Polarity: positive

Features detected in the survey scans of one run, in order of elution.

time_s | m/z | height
84 | 285.963 | 1.8e1
84 | 151.067 | 1.4e1
84 | 102.059 | 7.1e0
84 | 123.058 | 2.3e1
84 | 191.018 | 2.3e1
84 | 145.019 | 1.2e1
84 | 399.951 | 7.1e0
85 | 113.024 | 2.0e1
85 | 191.024 | 1.6e1
85 | 497.039 | 3.0e0
86 | 104.054 | 3.2e1
86 | 465.978 | 3.0e1
87 | 425.004 | 3.9e0
88 | 461.973 | 3.7e1
88 | 148.062 | 2.0e1
88 | 299.978 | 1.1e1
88 | 212.956 | 1.0e1
88 | 464.988 | 1.8e1
88 | 329.932 | 1.5e1
89 | 406.150 | 4.1e1
89 | 322.586 | 2.1e1
89 | 123.010 | 1.7e1
89 | 106.056 | 5.1e0
90 | 187.112 | 1.7e1
90 | 127.048 | 5.1e0
90 | 147.033 | 3.9e1
90 | 175.028 | 3.8e1
90 | 278.570 | 1.1e1
90 | 200.955 | 3.0e0
91 | 229.156 | 3.8e1
91 | 175.111 | 2.1e1
92 | 291.959 | 2.6e1
92 | 514.120 | 1.0e1
92 | 197.984 | 6.1e0
92 | 305.979 | 5.3e0
92 | 246.954 | 4.1e0
93 | 256.131 | 2.0e1
93 | 173.951 | 5.1e0
94 | 128.956 | 2.6e1
94 | 381.098 | 1.0e1
94 | 162.072 | 3.0e0
95 | 153.043 | 1.4e1
95 | 184.071 | 5.0e0
95 | 383.004 | 3.0e0
95 | 142.958 | 5.1e0
96 | 281.053 | 4.1e0
96 | 157.993 | 5.6e0
96 | 361.961 | 4.8e0
97 | 116.071 | 5.1e0
97 | 152.059 | 5.1e0
97 | 544.139 | 3.0e0
98 | 287.975 | 6.1e0
98 | 228.968 | 3.4e1
98 | 143.034 | 8.1e0
99 | 246.151 | 9.6e0
99 | 128.035 | 6.1e0
100 | 112.959 | 6.1e0
100 | 139.008 | 2.4e1
101 | 643.184 | 2.1e1
101 | 160.963 | 3.0e0
101 | 121.069 | 1.5e1
102 | 100.933 | 5.1e0
102 | 290.572 | 3.0e0
102 | 115.043 | 6.1e0
102 | 332.132 | 6.1e0
102 | 287.992 | 4.1e0
102 | 386.094 | 4.1e0
102 | 111.004 | 3.8e0
103 | 104.109 | 1.1e1
103 | 114.974 | 1.1e1
103 | 135.950 | 8.1e0
103 | 142.962 | 5.5e0
103 | 159.957 | 5.1e0
104 | 322.588 | 2.8e1
104 | 139.955 | 4.1e0
105 | 131.056 | 4.1e0
105 | 337.084 | 6.5e0
106 | 148.067 | 1.5e1
106 | 142.959 | 9.2e0
106 | 140.990 | 6.1e0
106 | 118.945 | 6.1e0
106 | 107.956 | 7.1e0
107 | 128.954 | 3.4e1
107 | 145.935 | 2.3e1
107 | 143.964 | 2.0e1
109 | 130.052 | 3.3e1
109 | 644.186 | 1.9e1
110 | 696.095 | 1.3e1
110 | 115.043 | 1.0e1
110 | 182.960 | 8.8e0
110 | 114.979 | 6.7e0
110 | 217.124 | 5.1e0
110 | 543.066 | 4.2e1
110 | 387.991 | 2.5e1
110 | 133.057 | 6.1e0
111 | 126.954 | 5.1e0
111 | 118.089 | 4.1e0
111 | 158.005 | 1.0e1
112 | 130.967 | 2.7e1
112 | 205.123 | 1.9e1
112 | 524.190 | 1.8e1
112 | 666.074 | 1.7e1
113 | 308.092 | 3.6e1
113 | 148.054 | 7.1e0
114 | 217.958 | 3.8e1
114 | 549.245 | 7.0e0
115 | 186.970 | 1.1e1
115 | 514.111 | 7.1e0
115 | 149.950 | 5.1e0
115 | 139.967 | 1.2e1
116 | 169.014 | 3.3e1
116 | 112.966 | 9.4e0
117 | 636.090 | 1.4e1
117 | 140.999 | 7.1e0
117 | 133.101 | 1.9e1
117 | 104.107 | 3.0e0
118 | 102.012 | 4.1e0
119 | 121.069 | 1.1e1
119 | 129.022 | 4.1e0
119 | 367.018 | 1.8e1
119 | 270.424 | 1.5e1
119 | 172.968 | 3.0e0
120 | 206.095 | 4.1e0
120 | 186.960 | 2.1e1
120 | 143.965 | 1.3e1
121 | 115.962 | 5.6e0
122 | 116.071 | 1.9e1
122 | 116.977 | 3.0e0
123 | 133.108 | 3.6e1
123 | 143.037 | 4.1e0
124 | 208.946 | 4.1e0
124 | 117.935 | 1.1e1
126 | 128.955 | 3.0e1
126 | 100.512 | 8.1e0
126 | 112.018 | 6.1e0
127 | 145.960 | 6.1e0
127 | 184.060 | 5.1e0
127 | 246.144 | 9.1e0
127 | 159.969 | 9.1e0
128 | 153.018 | 6.1e0
128 | 232.988 | 5.1e0
128 | 169.008 | 3.0e0
128 | 145.925 | 1.2e1
128 | 307.079 | 7.1e0
129 | 115.966 | 8.7e0
129 | 111.985 | 7.1e0
129 | 139.966 | 6.1e0
129 | 149.026 | 5.1e0
130 | 112.956 | 7.1e0
130 | 130.007 | 4.5e0
130 | 112.018 | 8.1e0
130 | 110.019 | 5.1e0
132 | 568.138 | 3.6e1
132 | 132.104 | 8.1e0
132 | 186.958 | 2.9e1
133 | 241.153 | 5.1e0
133 | 241.879 | 5.1e0
133 | 112.962 | 1.1e1
134 | 114.973 | 1.3e1
134 | 574.119 | 9.1e0
135 | 114.969 | 9.1e0
135 | 100.511 | 6.1e0
136 | 335.133 | 3.0e1
136 | 323.044 | 6.1e0
137 | 113.962 | 4.0e1
137 | 156.969 | 7.1e0
137 | 188.093 | 4.1e0
137 | 149.035 | 3.0e0
137 | 281.045 | 3.0e0
137 | 490.139 | 1.0e1
138 | 179.064 | 6.0e0
138 | 136.066 | 4.1e0
139 | 268.108 | 1.1e1
140 | 208.941 | 6.1e0
140 | 137.960 | 4.1e0
140 | 120.081 | 7.1e0
141 | 159.967 | 1.3e1
142 | 114.977 | 1.5e1
142 | 215.140 | 1.8e1
143 | 111.019 | 1.5e1
143 | 140.991 | 5.1e0
144 | 112.957 | 1.2e1
144 | 114.072 | 4.1e0
144 | 115.964 | 1.1e1
144 | 102.014 | 8.1e0
145 | 143.953 | 9.1e0
145 | 126.961 | 5.1e0
146 | 336.057 | 1.9e1
146 | 121.087 | 1.4e1
146 | 116.072 | 3.0e0
147 | 125.972 | 4.1e0
147 | 141.964 | 4.2e1
147 | 114.974 | 1.3e1
147 | 187.060 | 9.1e0
148 | 143.960 | 8.6e0
148 | 112.957 | 8.1e0
149 | 199.986 | 3.0e0
150 | 452.172 | 2.4e1
150 | 130.008 | 9.4e0
150 | 186.958 | 2.5e1
